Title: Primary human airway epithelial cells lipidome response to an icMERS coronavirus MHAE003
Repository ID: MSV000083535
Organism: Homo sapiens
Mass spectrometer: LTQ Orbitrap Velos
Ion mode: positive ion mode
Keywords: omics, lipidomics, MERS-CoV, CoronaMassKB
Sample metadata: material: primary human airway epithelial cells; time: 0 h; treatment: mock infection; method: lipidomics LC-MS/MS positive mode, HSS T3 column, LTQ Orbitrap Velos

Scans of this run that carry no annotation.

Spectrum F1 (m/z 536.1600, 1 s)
149.0447(36) 167.0554(13) 221.0840(8) 223.0634(9) 239.0947(5) 281.0508(54) 297.0819(3) 299.0614(100) 341.0169(7) 344.9758(12) 359.0282(15) 415.0360(53) 503.1065(12)

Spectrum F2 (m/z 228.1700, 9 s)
101.0892(9) 114.0935(5) 127.1039(3) 128.1000(4) 142.1237(8) 150.1324(4) 153.9637(3) 168.1255(14) 170.0587(19) 173.0898(4) 182.1907(5) 183.1671(7) 184.2070(8) 186.0708(17) 186.9671(11) 192.1958(4) 193.1510(8) 210.1212(100) 211.1945(24) 215.0419(5)

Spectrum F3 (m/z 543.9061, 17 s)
247.0811(8) 297.0076(6) 310.9985(9) 339.2604(6) 341.6787(6) 355.2930(17) 382.1944(6) 387.4571(6) 395.2795(7) 397.3953(8) 404.0612(9) 414.2383(12) 416.0218(6) 417.3108(7) 421.3216(5) 431.2142(6) 435.1503(9) 440.2312(6) 445.3272(14) 449.2328(5) 463.3889(37) 469.1517(11) 480.3572(25) 481.2675(80) 482.3771(10) 484.3324(13) 485.9394(11) 498.3687(27) 499.3205(50) 500.3147(13) 516.3347(11) 521.9579(6) 525.2750(33) 526.1458(100) 527.1627(79) 528.0674(5)

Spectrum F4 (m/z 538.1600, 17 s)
149.0447(68) 150.0436(7) 151.0414(16) 167.0553(32) 169.0524(7) 221.0840(12) 223.0650(10) 225.0584(6) 239.0952(6) 241.0928(5) 281.0508(41) 282.0512(21) 283.0480(54) 299.0611(87) 300.0619(36) 301.0586(100) 341.0174(5) 342.0114(4) 343.0149(8) 344.9738(13) 346.9732(26) 359.0271(9) 360.0275(5) 361.0255(22) 415.0351(10) 416.0341(10) 417.0341(74) 419.8544(4) 478.8658(5) 505.1068(7)

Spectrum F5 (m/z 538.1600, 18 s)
281.0786(9) 282.0803(6) 283.0402(10) 505.1116(43) 520.4594(14) 521.2286(100) 522.1290(4)

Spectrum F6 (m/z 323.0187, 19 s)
131.8703(1) 140.0139(1) 206.9776(1) 251.0336(2) 257.7987(1) 295.0235(2) 304.0236(4) 305.0266(1) 323.0182(100)

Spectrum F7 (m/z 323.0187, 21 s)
81.1006(20) 109.0677(4) 126.0282(9) 137.0054(7) 147.1201(7) 171.0170(10) 179.1024(11) 188.2234(20) 191.1882(14) 193.1247(11) 195.1616(19) 215.1053(11) 239.2805(12) 247.1645(8) 252.0968(9) 259.1758(23) 260.2815(20) 261.9569(43) 263.1674(5) 264.1175(4) 264.9229(39) 275.9855(19) 278.1544(13) 279.0396(14) 280.1154(14) 282.0501(20) 287.2340(21) 293.0352(11) 295.1502(13) 304.6748(100) 305.3167(64)

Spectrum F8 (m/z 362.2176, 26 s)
97.1109(3) 123.1658(5) 156.0949(4) 157.0732(4) 160.1405(5) 179.1333(3) 187.0732(6) 199.0971(8) 201.0360(5) 232.1427(52) 233.0001(8) 239.0780(3) 245.1794(3) 256.1358(7) 257.2300(7) 257.9431(4) 259.1974(4) 276.9798(3) 281.1666(20) 283.1030(4) 288.1171(6) 290.0414(3) 295.2346(4) 299.1461(100) 301.9596(14) 316.1983(6) 317.1438(54) 318.2102(6) 319.9240(4) 321.1229(9) 326.0843(4) 327.1530(4) 330.2888(5) 344.2298(45) 345.1832(31)

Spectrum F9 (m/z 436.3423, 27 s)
113.0354(4) 151.0240(3) 165.0528(3) 171.1533(3) 295.3611(3) 295.9963(4) 306.2415(8) 315.7456(4) 325.3421(4) 351.0226(3) 355.1999(7) 373.2066(19) 374.1281(4) 376.9465(13) 391.2947(100) 392.0205(7) 406.1456(3) 418.2726(26) 419.0232(11) 428.4549(3)

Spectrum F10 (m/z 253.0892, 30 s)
123.1303(3) 138.1107(28) 139.1737(17) 140.1363(4) 178.1918(6) 180.1904(33) 182.1584(4) 189.1549(4) 195.0945(32) 196.1092(53) 207.1941(7) 210.2656(4) 211.0442(9) 212.0179(3) 217.1586(3) 221.1948(3) 225.1468(3) 235.1491(100) 236.1931(27)

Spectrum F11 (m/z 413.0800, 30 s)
111.0441(1) 129.0543(1) 341.0948(1) 384.0487(1) 395.0655(5) 396.0769(1) 403.3780(1) 413.0759(100)

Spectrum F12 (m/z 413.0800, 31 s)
129.0258(27) 194.2028(11) 197.1756(19) 207.0933(17) 209.1964(13) 212.2501(14) 218.1787(11) 255.2636(61) 262.1663(18) 266.9824(14) 269.1893(52) 273.2516(23) 297.8979(10) 298.9489(10) 301.0594(14) 309.0503(12) 314.9754(23) 325.1180(21) 335.1143(11) 349.0443(13) 350.2588(40) 353.0295(100) 354.0387(31) 355.2383(14) 356.0148(18) 367.2555(23) 367.9945(24) 369.0681(40) 370.1207(24) 371.0827(15) 373.1567(19) 377.0286(10) 395.2055(90) 396.2538(13) 397.0528(15) 403.8841(15)

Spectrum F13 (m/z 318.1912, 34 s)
97.0615(5) 99.0665(3) 101.0739(6) 109.0574(13) 113.0553(4) 115.0673(9) 119.1162(6) 123.1230(8) 141.1415(14) 167.0254(4) 169.0460(14) 179.0185(8) 183.1263(4) 187.0321(13) 189.1216(8) 199.0186(5) 215.2151(14) 218.1882(9) 233.0242(6) 237.1194(19) 243.2065(5) 255.2071(22) 260.0093(8) 270.0018(4) 273.0718(94) 274.1591(19) 277.1179(4) 282.0806(11) 300.0985(53) 301.1568(100)

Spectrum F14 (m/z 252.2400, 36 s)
113.1370(3) 138.1673(35) 140.0896(17) 153.1018(31) 180.1517(100) 181.0820(5) 195.1447(10) 234.1779(4)

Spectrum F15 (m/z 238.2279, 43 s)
124.1286(43) 126.1531(10) 138.0952(56) 139.1689(44) 154.0534(3) 155.1814(5) 166.1916(100) 178.1438(4) 195.1470(7) 196.2132(14) 197.1031(31) 210.2493(5) 220.2071(9) 221.2258(12)

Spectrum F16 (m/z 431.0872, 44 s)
318.9341(4) 320.9933(6) 342.1243(3) 343.0117(14) 371.1129(4) 413.0924(100) 414.1982(16)

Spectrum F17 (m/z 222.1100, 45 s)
110.0791(6) 139.1667(12) 142.1449(5) 148.0893(7) 153.0865(7) 158.1678(4) 163.0585(30) 165.1363(26) 178.0574(100) 179.1261(23) 180.0704(5) 180.9264(21) 193.1750(5) 194.1518(11) 204.2025(53) 205.1908(7) 207.1497(5)

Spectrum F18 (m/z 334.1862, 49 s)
83.0697(8) 97.0384(21) 99.0793(15) 109.0735(21) 113.0760(40) 115.0419(28) 123.1095(17) 137.1770(8) 148.9596(13) 167.1610(8) 169.1515(19) 177.1239(12) 183.0541(7) 187.1570(21) 195.0827(11) 207.0433(7) 215.0987(26) 231.9785(9) 235.1914(11) 237.2044(14) 241.0642(16) 249.1707(13) 255.0676(8) 257.2365(10) 260.2180(17) 260.9422(12) 271.0276(44) 277.1574(12) 278.0793(8) 289.1248(62) 291.1108(7) 293.9126(6) 299.1870(7) 311.1298(8) 316.0340(100) 317.2076(44)

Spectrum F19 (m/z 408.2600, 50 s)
95.1060(7) 97.1361(15) 99.0570(12) 113.0853(17) 123.0807(10) 137.1212(6) 191.1494(8) 198.1614(7) 199.2134(6) 215.0199(8) 271.2552(8) 273.1724(8) 278.2887(18) 285.2026(14) 292.7564(6) 311.3307(7) 318.1206(5) 318.8360(6) 324.1202(7) 327.2921(7) 329.3569(6) 334.3582(8) 345.1093(75) 346.1721(6) 348.0925(21) 349.0281(12) 350.3490(14) 362.2673(10) 363.2379(100) 364.1568(13) 372.1248(9) 379.0307(6) 388.6547(6) 390.2540(69) 391.1943(36) 399.8367(11)

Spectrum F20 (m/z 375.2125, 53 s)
109.0571(7) 123.0664(10) 125.1240(4) 131.1634(5) 143.0020(8) 169.1238(25) 187.0307(5) 202.2081(6) 217.1436(5) 219.2586(6) 223.0833(11) 239.0480(10) 243.1462(6) 246.2366(18) 249.2095(12) 258.1887(4) 263.1624(9) 279.0577(6) 287.0560(12) 304.1949(7) 307.3539(5) 313.1736(100) 316.0665(24) 317.0186(27) 331.2385(87) 331.9615(13) 333.0442(12) 333.8719(5) 335.7656(12) 341.1271(46) 346.1561(6) 358.1896(43) 359.0380(77) 360.0311(7) 361.3701(9) 370.2516(5)

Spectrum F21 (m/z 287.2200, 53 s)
101.8897(3) 128.9535(13) 160.9762(5) 177.0674(100) 185.1161(5) 203.1284(6) 224.9649(7)

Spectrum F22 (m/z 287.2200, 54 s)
137.9466(5) 159.0244(6) 169.0453(16) 175.0020(10) 177.1375(47) 183.1669(3) 185.1784(21) 197.1070(17) 201.1227(5) 202.0356(4) 205.0460(6) 209.2042(3) 212.0517(4) 213.1127(26) 215.2440(5) 217.1169(11) 224.1013(14) 227.1885(39) 228.1279(12) 231.1298(3) 242.2118(25) 243.1125(37) 243.9668(9) 245.1207(100) 246.0247(15) 251.2827(4) 255.2698(5) 255.9916(3) 259.7177(4) 269.1447(84) 270.1613(26)

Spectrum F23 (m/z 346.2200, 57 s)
108.1416(11) 129.0888(6) 153.1691(4) 155.0337(5) 169.0988(11) 192.9468(5) 198.2062(5) 199.1591(11) 216.1189(19) 218.0405(6) 237.2553(9) 239.1389(15) 243.2102(6) 247.8975(12) 253.1961(7) 256.8656(15) 258.1084(13) 259.9497(6) 261.2248(5) 265.1726(12) 267.1627(5) 268.9748(8) 274.2193(7) 281.1313(7) 283.2747(69) 285.9648(19) 287.0551(7) 287.9944(8) 290.9427(5) 301.2511(100) 302.9454(14) 305.0128(20) 311.2942(15) 312.7431(6) 328.2171(47) 329.1560(91)

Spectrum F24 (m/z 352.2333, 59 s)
97.0008(14) 99.0557(16) 111.1121(14) 113.1181(14) 123.1335(10) 125.0110(6) 131.0261(9) 141.1874(11) 155.0776(9) 191.0287(5) 207.0147(5) 220.1944(5) 232.1351(4) 254.0230(9) 261.1432(10) 267.0826(13) 268.1801(5) 271.2655(12) 273.0462(6) 278.2632(5) 279.3239(7) 287.9171(7) 289.1379(41) 290.1530(8) 291.0976(5) 292.1829(5) 293.0549(22) 294.2924(5) 295.2485(13) 307.1626(19) 308.1554(12) 308.8839(15) 309.8872(5) 310.8185(15) 334.2938(100) 335.1365(31)

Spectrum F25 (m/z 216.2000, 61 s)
91.9843(4) 98.9754(5) 106.9156(4) 136.9191(5) 140.1426(6) 149.0198(4) 174.8985(7) 198.1852(100) 211.0540(4) 211.2637(4)

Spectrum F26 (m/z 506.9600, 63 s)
163.1562(12) 164.9909(21) 267.2365(21) 270.0796(13) 283.2424(25) 359.2348(12) 366.9528(56) 375.2582(11) 386.0232(29) 387.0806(17) 409.2106(36) 418.9002(39) 423.2833(15) 426.0947(39) 433.3357(17) 434.9796(12) 443.2251(18) 444.0540(80) 445.0336(20) 446.9906(60) 448.2296(14) 449.3999(35) 451.0949(11) 454.1572(17) 461.8879(11) 465.3070(36) 469.1858(13) 471.1542(25) 474.4342(10) 478.9428(22) 479.8141(12) 488.6603(63) 489.2612(100) 489.9829(30) 490.8442(23) 498.5439(15)

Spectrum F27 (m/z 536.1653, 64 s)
149.0448(47) 167.0553(18) 221.0840(10) 223.0634(9) 225.0424(4) 239.0945(6) 281.0510(53) 299.0616(100) 341.0177(7) 344.9762(21) 359.0284(17) 415.0362(44)

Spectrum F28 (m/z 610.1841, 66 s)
149.0448(15) 167.0554(6) 221.0842(24) 239.0947(16) 281.0509(11) 285.0093(30) 299.0616(22) 344.9762(4) 355.0697(100) 400.9842(8) 415.0365(9) 418.9948(9)

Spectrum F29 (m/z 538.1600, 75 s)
149.0448(68) 150.0434(10) 151.0417(23) 167.0553(30) 168.0553(5) 169.0517(7) 221.0849(9) 223.0646(10) 225.0581(7) 239.0934(3) 241.0922(3) 281.0510(40) 282.0515(17) 283.0481(45) 299.0615(83) 300.0620(37) 301.0586(100) 343.0154(10) 344.9752(9) 345.9778(9) 346.9735(27) 359.0292(8) 360.0284(5) 361.0243(20) 415.0343(10) 416.0341(9) 417.0341(80) 450.9763(4) 478.8672(4) 505.1102(7) 536.4817(3)

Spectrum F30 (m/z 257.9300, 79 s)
143.0275(9) 145.0293(9) 149.1542(6) 155.1869(3) 164.1208(3) 173.1969(13) 174.0226(4) 180.1560(6) 183.1673(6) 197.2004(11) 197.9214(8) 199.2373(4) 215.1118(23) 216.2019(10) 216.9974(57) 223.1899(25) 226.0533(4) 240.2301(39) 241.1747(100) 241.7845(7)

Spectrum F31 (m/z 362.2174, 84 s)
99.1380(56) 112.1184(4) 148.9935(33) 220.1844(4) 227.0134(5) 247.1163(100) 249.1826(5) 261.1904(3) 265.1284(24) 266.0721(7) 267.2463(8) 275.1769(4) 279.1150(4) 282.1806(4) 300.2563(23) 300.8911(11) 301.8834(4) 302.9417(12) 304.0984(8) 318.1955(16) 319.0975(5) 320.2487(3) 320.9381(3) 327.1289(5) 335.2389(4) 342.9476(3) 344.9788(61) 346.0554(23)

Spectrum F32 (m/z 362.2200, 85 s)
108.9658(8) 123.0860(7) 131.0267(6) 139.0866(5) 155.1698(5) 157.1149(6) 160.1199(6) 167.0452(6) 187.0984(9) 189.1984(8) 215.2631(5) 223.0954(6) 230.1122(6) 232.1469(59) 233.2353(6) 257.0956(11) 259.0672(12) 262.9267(15) 272.9381(7) 281.0904(18) 288.1890(14) 299.1436(75) 302.0356(40) 303.0042(17) 304.1311(14) 304.9961(18) 317.1197(100) 318.0545(21) 321.0352(25) 327.2051(11) 332.2412(9) 333.1984(5) 335.1326(6) 344.3447(66) 345.2008(72) 354.2865(11)

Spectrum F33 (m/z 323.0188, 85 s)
94.0872(1) 106.9128(1) 111.9040(1) 206.9758(1) 212.9353(1) 221.0570(1) 224.2647(1) 224.2862(1) 238.8741(1) 251.0338(2) 295.0245(3) 304.0235(4) 305.0257(2) 311.3139(1) 323.0180(100)

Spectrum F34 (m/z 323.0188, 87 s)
137.0805(9) 155.2000(12) 162.8486(4) 181.9810(8) 182.9689(6) 184.1841(6) 185.1073(8) 197.1517(4) 201.1210(12) 220.1783(3) 225.0861(4) 240.9566(7) 261.2415(7) 263.1337(19) 264.1513(8) 265.0735(9) 269.3047(4) 277.3210(16) 278.2367(16) 279.0422(5) 280.1803(12) 281.0855(15) 287.2656(22) 293.2415(14) 301.2892(6) 305.2515(100) 306.3252(9)

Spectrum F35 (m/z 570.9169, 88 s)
275.0290(27) 286.2251(13) 307.1655(21) 318.0050(17) 397.0979(17) 431.3272(29) 440.7769(21) 455.2519(15) 461.3153(19) 467.5013(29) 468.3075(15) 479.4172(12) 481.0135(28) 485.2867(16) 487.9115(15) 489.5085(14) 490.7657(14) 493.1943(17) 494.7216(14) 507.3339(43) 508.2786(39) 511.0572(65) 511.8329(18) 512.7197(15) 517.6185(19) 526.0511(68) 527.2516(33) 529.9745(38) 535.3838(34) 536.6223(19) 547.7161(22) 548.8654(20) 552.5744(100) 553.2645(42) 554.4133(21) 562.6143(25)

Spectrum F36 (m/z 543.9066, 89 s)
123.0199(20) 215.0275(10) 223.1578(13) 233.2861(13) 265.1886(11) 279.0304(11) 316.8279(17) 356.0869(10) 408.2881(15) 412.3006(14) 415.2080(17) 422.2662(16) 439.7101(17) 445.1414(48) 446.9889(11) 455.0804(25) 456.7896(10) 458.9298(16) 462.3439(17) 463.4186(20) 467.1366(14) 480.5295(51) 481.5047(52) 484.1473(28) 485.2793(14) 486.2747(18) 499.2194(88) 500.1592(45) 501.4789(11) 506.7214(15) 508.1766(28) 522.0414(16) 525.3736(89) 526.3962(81) 527.2404(100) 534.6607(18)

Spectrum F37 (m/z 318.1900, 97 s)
95.1142(4) 97.0343(16) 99.1376(9) 123.1626(7) 124.9874(5) 143.1498(4) 150.0339(6) 157.1157(19) 165.2063(7) 169.1079(4) 171.2073(5) 195.1856(3) 195.9454(4) 197.8673(8) 206.1442(4) 216.2053(4) 232.9393(14) 237.1400(6) 240.2156(3) 251.1605(10) 255.1014(29) 258.0506(23) 258.9547(7) 260.1389(6) 273.2488(60) 274.0700(9) 276.9816(10) 283.0496(18) 290.1307(8) 291.0280(10) 299.8898(16) 301.1284(100)

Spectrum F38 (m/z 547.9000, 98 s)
185.0698(21) 193.1239(12) 227.0802(12) 295.3290(13) 301.2565(11) 309.0032(11) 341.3118(16) 347.2407(12) 363.2933(19) 383.6639(10) 393.3227(11) 407.3067(15) 425.3110(19) 427.2887(15) 438.0396(20) 440.1400(28) 443.3017(25) 445.4377(15) 453.2963(17) 455.4105(15) 464.0183(12) 471.9743(16) 473.2098(19) 474.1327(19) 484.2948(20) 485.3011(56) 488.3535(37) 503.3558(41) 504.4747(29) 511.4446(10) 512.2825(53) 513.4261(14) 526.8042(15) 529.4604(22) 530.2371(100) 531.5355(52)

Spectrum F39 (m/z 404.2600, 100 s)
123.0839(6) 139.1649(6) 169.1253(8) 183.2015(8) 195.2169(7) 221.1923(5) 241.2134(7) 264.1540(7) 274.1178(9) 277.2946(5) 281.1952(8) 295.2824(16) 298.9397(11) 301.2339(7) 302.3509(5) 305.2318(9) 306.0688(9) 307.2294(11) 309.2247(6) 317.0750(5) 319.2307(8) 323.0473(27) 328.9024(6) 340.1204(5) 341.2934(100) 342.0631(4) 344.0259(15) 345.1557(18) 347.0307(8) 351.2604(7) 357.2197(8) 359.1662(59) 360.7956(13) 369.2997(26) 386.2513(58) 387.2532(68)

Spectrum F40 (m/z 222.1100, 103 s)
109.1423(8) 110.1033(14) 152.1769(8) 158.9859(9) 161.9198(62) 164.0469(11) 165.1862(74) 176.1316(43) 176.9141(7) 180.9982(23) 181.8599(31) 194.1460(14) 204.1271(100) 205.2076(15) 206.0806(13)
